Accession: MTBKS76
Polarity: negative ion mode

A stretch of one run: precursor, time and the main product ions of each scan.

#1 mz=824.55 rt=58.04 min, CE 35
• ion 762.18: 81
• ion 763.70: 165
• ion 764.33: 999
• ion 765.23: 365
• ion 777.24: 33

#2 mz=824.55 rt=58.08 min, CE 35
• ion 762.24: 62
• ion 764.22: 999
• ion 765.33: 387

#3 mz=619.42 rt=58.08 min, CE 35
• ion 457.21: 204
• ion 462.15: 257
• ion 481.48: 168
• ion 483.47: 433
• ion 535.59: 281
• ion 539.90: 226
• ion 541.10: 251
• ion 550.64: 204
• ion 551.89: 536
• ion 552.87: 380
• ion 571.65: 208
• ion 572.47: 380
• ion 573.66: 999
• ion 574.26: 178
• ion 578.01: 199
• ion 581.17: 405
• ion 587.23: 267
• ion 601.36: 351

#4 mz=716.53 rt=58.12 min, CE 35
• ion 255.14: 335
• ion 256.15: 53
• ion 281.17: 999
• ion 282.32: 87
• ion 452.27: 106
• ion 478.19: 30
• ion 649.18: 72
• ion 670.30: 48
• ion 671.13: 128
• ion 672.11: 79

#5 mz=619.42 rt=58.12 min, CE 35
• ion 350.47: 114
• ion 355.01: 76
• ion 383.28: 80
• ion 466.76: 152
• ion 483.24: 250
• ion 490.43: 81
• ion 534.68: 114
• ion 549.46: 74
• ion 550.75: 218
• ion 551.85: 268
• ion 552.86: 116
• ion 558.22: 104
• ion 571.95: 491
• ion 573.69: 999
• ion 575.43: 77
• ion 596.80: 163
• ion 600.83: 134
• ion 602.54: 103

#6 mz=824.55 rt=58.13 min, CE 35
• ion 762.19: 70
• ion 764.26: 999
• ion 765.30: 293

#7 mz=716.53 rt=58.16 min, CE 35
• ion 253.16: 67
• ion 255.15: 275
• ion 256.39: 35
• ion 281.16: 999
• ion 282.23: 119
• ion 452.16: 136
• ion 649.26: 43
• ion 656.64: 31
• ion 670.97: 154
• ion 672.04: 39

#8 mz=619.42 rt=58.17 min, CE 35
• ion 322.13: 163
• ion 350.42: 215
• ion 389.00: 121
• ion 456.12: 164
• ion 465.15: 120
• ion 482.86: 261
• ion 483.56: 316
• ion 484.16: 502
• ion 498.96: 180
• ion 538.10: 238
• ion 549.81: 185
• ion 550.79: 999
• ion 551.99: 890
• ion 571.87: 167
• ion 573.02: 371
• ion 573.78: 450
• ion 599.27: 207
• ion 601.05: 186

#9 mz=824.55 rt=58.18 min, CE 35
• ion 762.37: 43
• ion 764.21: 999
• ion 765.33: 370
• ion 777.03: 47

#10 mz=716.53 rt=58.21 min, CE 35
• ion 255.19: 300
• ion 256.23: 54
• ion 281.17: 999
• ion 282.16: 124
• ion 452.29: 108
• ion 478.20: 40
• ion 649.15: 38
• ion 669.42: 44
• ion 671.17: 111

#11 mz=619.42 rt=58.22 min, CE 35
• ion 218.79: 226
• ion 277.01: 317
• ion 316.24: 171
• ion 397.55: 164
• ion 465.56: 220
• ion 482.80: 871
• ion 483.66: 177
• ion 539.42: 325
• ion 549.72: 670
• ion 550.85: 365
• ion 551.66: 677
• ion 552.54: 389
• ion 554.68: 310
• ion 560.44: 303
• ion 571.74: 700
• ion 573.18: 454
• ion 573.86: 999
• ion 577.09: 279

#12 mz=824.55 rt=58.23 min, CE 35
• ion 762.39: 55
• ion 764.28: 999
• ion 765.28: 254
• ion 776.90: 33

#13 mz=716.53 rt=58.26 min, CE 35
• ion 255.20: 273
• ion 256.21: 31
• ion 281.17: 999
• ion 282.29: 92
• ion 452.21: 148
• ion 453.23: 53
• ion 649.27: 42
• ion 668.87: 34
• ion 671.06: 123
• ion 672.18: 58

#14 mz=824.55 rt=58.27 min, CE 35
• ion 762.25: 62
• ion 764.28: 999
• ion 765.30: 321

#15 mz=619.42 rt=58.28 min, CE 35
• ion 279.34: 111
• ion 315.06: 150
• ion 352.07: 155
• ion 419.13: 133
• ion 482.89: 115
• ion 483.83: 609
• ion 516.76: 235
• ion 531.01: 267
• ion 540.31: 132
• ion 550.40: 313
• ion 551.36: 999
• ion 552.12: 139
• ion 571.92: 227
• ion 573.85: 973
• ion 575.04: 144
• ion 587.15: 199
• ion 599.86: 131
• ion 602.13: 199

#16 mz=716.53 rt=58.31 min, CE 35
• ion 253.18: 47
• ion 255.23: 374
• ion 256.30: 35
• ion 278.94: 36
• ion 281.18: 999
• ion 282.28: 124
• ion 452.23: 119
• ion 453.10: 35
• ion 649.16: 70
• ion 669.66: 41
• ion 670.93: 140
• ion 671.94: 58
• ion 673.11: 33

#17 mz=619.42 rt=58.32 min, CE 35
• ion 349.86: 200
• ion 396.84: 410
• ion 445.75: 175
• ion 465.66: 182
• ion 482.90: 999
• ion 484.19: 577
• ion 530.33: 160
• ion 549.60: 874
• ion 551.75: 672
• ion 556.27: 239
• ion 558.60: 192
• ion 571.22: 242
• ion 572.21: 732
• ion 573.35: 874
• ion 574.07: 628
• ion 575.96: 509
• ion 589.75: 185
• ion 601.47: 419

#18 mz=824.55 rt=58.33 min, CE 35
• ion 762.31: 66
• ion 764.23: 999
• ion 765.38: 240
• ion 776.95: 32

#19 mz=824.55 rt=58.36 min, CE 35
• ion 762.23: 72
• ion 764.26: 999
• ion 765.29: 349

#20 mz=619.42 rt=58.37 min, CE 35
• ion 219.02: 177
• ion 463.00: 139
• ion 483.16: 369
• ion 497.10: 130
• ion 530.30: 147
• ion 531.96: 168
• ion 536.49: 101
• ion 551.00: 506
• ion 551.80: 475
• ion 552.60: 201
• ion 556.10: 86
• ion 571.80: 83
• ion 572.98: 350
• ion 573.82: 999
• ion 582.14: 100
• ion 599.33: 73
• ion 600.14: 169
• ion 603.68: 105

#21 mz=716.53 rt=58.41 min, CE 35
• ion 255.23: 297
• ion 256.21: 30
• ion 281.25: 999
• ion 282.26: 121
• ion 452.26: 244
• ion 649.14: 96
• ion 671.17: 155
• ion 672.15: 37

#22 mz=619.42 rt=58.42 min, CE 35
• ion 225.12: 234
• ion 372.23: 354
• ion 416.25: 244
• ion 430.70: 298
• ion 483.70: 469
• ion 504.49: 226
• ion 516.60: 238
• ion 528.15: 244
• ion 534.61: 285
• ion 546.41: 296
• ion 549.77: 324
• ion 550.75: 537
• ion 551.84: 573
• ion 552.54: 297
• ion 573.47: 999
• ion 574.13: 639
• ion 575.23: 368
• ion 587.06: 242

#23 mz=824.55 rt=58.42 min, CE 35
• ion 762.44: 58
• ion 764.26: 999
• ion 765.37: 377

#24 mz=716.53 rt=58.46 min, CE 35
• ion 255.24: 321
• ion 256.41: 36
• ion 281.19: 999
• ion 282.19: 115
• ion 452.23: 163
• ion 649.19: 40
• ion 671.06: 158
• ion 672.21: 40

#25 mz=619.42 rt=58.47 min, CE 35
• ion 350.25: 245
• ion 355.06: 146
• ion 483.40: 490
• ion 484.13: 206
• ion 528.16: 162
• ion 542.31: 137
• ion 549.71: 219
• ion 550.84: 450
• ion 551.48: 190
• ion 552.47: 191
• ion 560.90: 336
• ion 572.23: 678
• ion 573.46: 999
• ion 574.19: 189
• ion 591.13: 212
• ion 595.18: 208
• ion 599.88: 349
• ion 600.68: 177

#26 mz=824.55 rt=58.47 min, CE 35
• ion 762.33: 58
• ion 763.72: 117
• ion 764.33: 999
• ion 765.41: 357
• ion 777.80: 36

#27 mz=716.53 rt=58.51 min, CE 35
• ion 255.14: 304
• ion 256.13: 53
• ion 281.16: 999
• ion 282.26: 91
• ion 452.16: 112
• ion 649.05: 63
• ion 670.99: 114

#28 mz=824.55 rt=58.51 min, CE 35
• ion 762.35: 59
• ion 763.76: 210
• ion 764.38: 999
• ion 765.40: 316

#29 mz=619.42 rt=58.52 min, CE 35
• ion 271.94: 260
• ion 383.27: 148
• ion 431.53: 183
• ion 451.70: 178
• ion 464.99: 149
• ion 481.51: 216
• ion 482.88: 580
• ion 483.88: 249
• ion 489.51: 208
• ion 550.76: 703
• ion 551.74: 533
• ion 552.51: 284
• ion 558.35: 137
• ion 570.84: 151
• ion 571.84: 238
• ion 572.77: 358
• ion 573.69: 999
• ion 597.94: 158

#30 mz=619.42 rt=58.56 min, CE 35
• ion 271.76: 104
• ion 465.00: 139
• ion 483.30: 834
• ion 484.09: 142
• ion 504.16: 120
• ion 521.15: 142
• ion 535.55: 132
• ion 550.82: 706
• ion 551.87: 443
• ion 552.82: 190
• ion 559.83: 167
• ion 571.73: 113
• ion 572.90: 528
• ion 573.61: 999
• ion 578.33: 149
• ion 600.24: 284
• ion 602.13: 202
• ion 609.19: 138
